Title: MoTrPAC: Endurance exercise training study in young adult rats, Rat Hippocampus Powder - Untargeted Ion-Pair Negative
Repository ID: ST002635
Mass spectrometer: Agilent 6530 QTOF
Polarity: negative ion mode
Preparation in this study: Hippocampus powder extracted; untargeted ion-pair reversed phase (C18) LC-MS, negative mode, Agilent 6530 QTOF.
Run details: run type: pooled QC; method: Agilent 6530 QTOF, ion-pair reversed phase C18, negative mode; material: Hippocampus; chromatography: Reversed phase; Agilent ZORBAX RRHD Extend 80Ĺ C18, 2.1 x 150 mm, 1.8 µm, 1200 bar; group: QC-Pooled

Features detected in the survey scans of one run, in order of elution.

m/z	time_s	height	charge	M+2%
99.010	340	2.1e3	-	-
512.031	340	1.9e3	-	-
1109.307	340	1.3e3	1	-
689.019	340	1.3e3	-	-
529.190	340	1.1e3	-	-
175.025	341	1.4e3	-	-
509.156	341	1.1e3	-	-
145.014	341	9.4e2	-	-
380.030	342	2.3e3	-	-
112.988	342	1.7e3	-	-
141.017	342	1.4e3	-	-
111.009	342	1.4e3	-	-
494.021	342	1.2e3	1	-
435.958	342	9.1e2	-	-
738.202	343	1.5e3	1	-
645.123	344	1.3e3	1	-
471.105	344	1.1e3	-	-
508.109	344	9.9e2	-	-
529.038	344	8.9e2	-	-
196.029	345	1.4e3	-	-
467.040	345	1.1e3	-	-
531.131	345	9.1e2	-	-
102.976	346	2.8e3	-	-
663.131	346	2.4e3	-	-
681.143	346	1.4e3	-	-
401.057	347	3.9e3	1	-
592.225	347	2.8e3	-	-
423.039	347	1.9e3	-	-
574.214	347	1.4e3	-	-
1023.979	348	4.0e3	1	-
383.047	348	3.0e3	1	-
553.038	348	2.5e3	-	-
419.067	348	2.4e3	-	-
522.108	348	2.3e3	-	-
57.036	348	2.2e3	-	-
540.118	348	2.1e3	-	-
1135.335	348	1.9e3	1	-
441.049	348	1.6e3	-	-
619.209	348	1.4e3	-	-
1130.030	348	1.1e3	-	-
505.133	348	1.0e3	-	-
472.130	349	2.4e3	-	-
465.969	349	2.3e3	1	-
483.981	349	1.6e3	-	-
101.025	349	1.0e3	-	-
314.019	350	3.1e3	-	-
1084.029	350	2.3e3	-	-
550.116	350	2.0e3	-	-
163.026	350	1.9e3	-	-
1112.022	350	1.8e3	-	-
541.790	351	2.9e3	-	-
443.813	351	2.8e3	-	-
504.053	351	1.5e3	-	-
388.066	351	1.4e3	-	-
759.725	351	1.3e3	-	-
241.013	351	1.2e3	-	-
272.044	351	1.1e3	-	-
419.965	351	1.1e3	-	-
355.052	351	9.4e2	-	-
680.045	352	3.4e3	-	-
888.630	352	2.8e3	-	-
618.161	352	2.3e3	-	-
444.819	352	2.2e3	-	-
340.011	352	1.7e3	-	-
343.021	352	1.7e3	-	-
1017.970	352	1.5e3	-	-
790.654	352	1.4e3	-	-
493.979	352	8.8e2	-	-
490.882	353	1.1e3	-	-
314.906	354	3.3e3	-	-
510.859	354	3.0e3	-	-
590.095	354	1.6e3	-	-
722.777	354	1.3e3	-	-
446.819	354	9.4e2	-	-
897.977	354	9.2e2	-	-
560.140	355	3.8e3	1	16
684.830	355	2.1e3	-	-
608.837	355	1.4e3	-	-
706.812	355	1.2e3	-	-
420.802	355	8.9e2	-	-
625.010	356	1.1e3	-	-
820.966	357	3.1e3	-	-
429.057	357	1.6e3	-	-
625.015	357	1.3e3	-	-
826.772	357	1.0e3	-	-
940.925	358	1.1e3	-	-
860.707	358	9.6e2	-	-
388.066	359	1.6e3	-	-
842.736	360	3.8e3	-	-
728.793	360	2.5e3	-	-
428.848	361	2.4e3	-	-
956.679	361	1.4e3	-	-
216.929	361	1.3e3	-	-
330.872	361	8.7e2	-	-
630.818	362	4.0e3	-	-
548.809	363	1.2e3	-	-
393.074	363	9.7e2	-	-
532.841	364	4.1e3	-	-
646.783	364	2.4e3	-	-
762.734	364	1.4e3	-	-
980.666	364	9.3e2	-	-
974.653	364	9.1e2	-	-
800.003	365	1.2e3	-	-
848.752	365	1.1e3	-	-
132.900	366	1.9e3	-	-
962.694	366	1.3e3	-	-
956.974	367	3.2e3	-	-
434.864	367	2.0e3	-	-
864.719	367	1.8e3	-	-
553.138	367	1.6e3	-	-
124.992	367	1.2e3	-	-
135.895	368	4.3e3	-	-
750.775	368	2.0e3	-	-
766.744	368	9.3e2	-	-
456.011	369	1.9e3	1	60
652.801	369	1.6e3	-	-
611.144	370	1.1e3	-	-
668.767	371	8.9e2	-	-
137.892	372	1.7e3	-	-
399.949	372	1.1e3	-	-
772.758	374	1.0e3	-	-
99.926	374	8.8e2	-	-
814.850	375	9.3e2	-	-
694.895	376	1.5e3	-	-
958.972	376	1.2e3	-	-
976.906	376	1.1e3	-	-
153.869	376	1.1e3	-	-
196.894	376	9.8e2	-	-
596.917	376	9.3e2	-	-
604.106	377	1.7e3	-	-
358.947	378	1.4e3	-	-
899.040	379	1.6e3	-	-
915.007	379	1.1e3	-	-
1012.982	379	1.0e3	-	-
259.023	380	4.1e3	-	-
736.988	380	2.0e3	-	-
758.970	380	2.0e3	-	-
1061.093	380	1.8e3	1	-
850.929	380	1.4e3	-	-
412.033	380	1.3e3	-	-
654.977	380	1.2e3	-	-
1181.047	380	1.1e3	-	-
970.887	380	8.9e2	-	-
197.808	381	2.3e3	-	-
541.034	381	2.1e3	-	-
476.958	381	1.9e3	-	-
1018.999	381	1.9e3	1	-
856.946	381	1.8e3	-	-
921.022	381	1.6e3	-	-
195.811	381	1.3e3	-	-
199.804	381	1.1e3	-	-
574.936	381	1.0e3	-	-
660.992	382	1.3e3	-	-
1012.030	383	9.3e2	-	-
243.966	384	1.0e3	-	-
647.111	386	1.0e3	-	-
549.060	393	1.1e3	-	-
425.066	393	9.1e2	-	-
406.319	394	1.4e3	-	-
531.064	394	1.1e3	-	-
419.049	395	2.0e3	-	-
201.038	396	1.5e3	-	-
205.077	397	2.0e3	-	-
191.020	398	3.4e3	-	-
116.929	398	2.3e3	-	-
203.083	398	1.9e3	-	-
283.067	399	9.0e2	-	-
319.044	400	9.8e2	-	-
259.023	401	1.6e3	-	-
455.080	401	9.9e2	-	-
1013.021	402	1.4e3	-	-
917.003	402	1.3e3	-	-
866.937	402	1.3e3	-	-
625.032	403	4.0e3	-	-
431.037	403	3.6e3	-	-
746.979	403	3.1e3	-	-
918.992	403	2.8e3	-	-
822.972	403	2.0e3	-	-
819.027	403	2.0e3	1	-
797.045	403	2.0e3	-	-
991.039	403	1.8e3	-	-
300.048	403	1.7e3	-	-
948.951	403	1.6e3	-	-
956.974	403	1.4e3	-	-
754.951	403	1.3e3	-	-
1104.984	403	1.2e3	-	-
664.993	403	1.1e3	-	-
471.002	403	1.1e3	-	-
1179.029	403	1.1e3	-	-
776.933	403	1.0e3	-	-
1132.968	403	1.0e3	-	-
647.016	403	9.7e2	-	-
1110.991	403	9.4e2	-	-
461.047	403	9.3e2	-	-
96.970	403	8.8e2	-	-
1097.020	404	3.7e3	1	21
634.993	404	3.6e3	-	-
472.063	404	3.6e3	-	-
1091.005	404	3.5e3	1	33
656.974	404	3.2e3	-	-
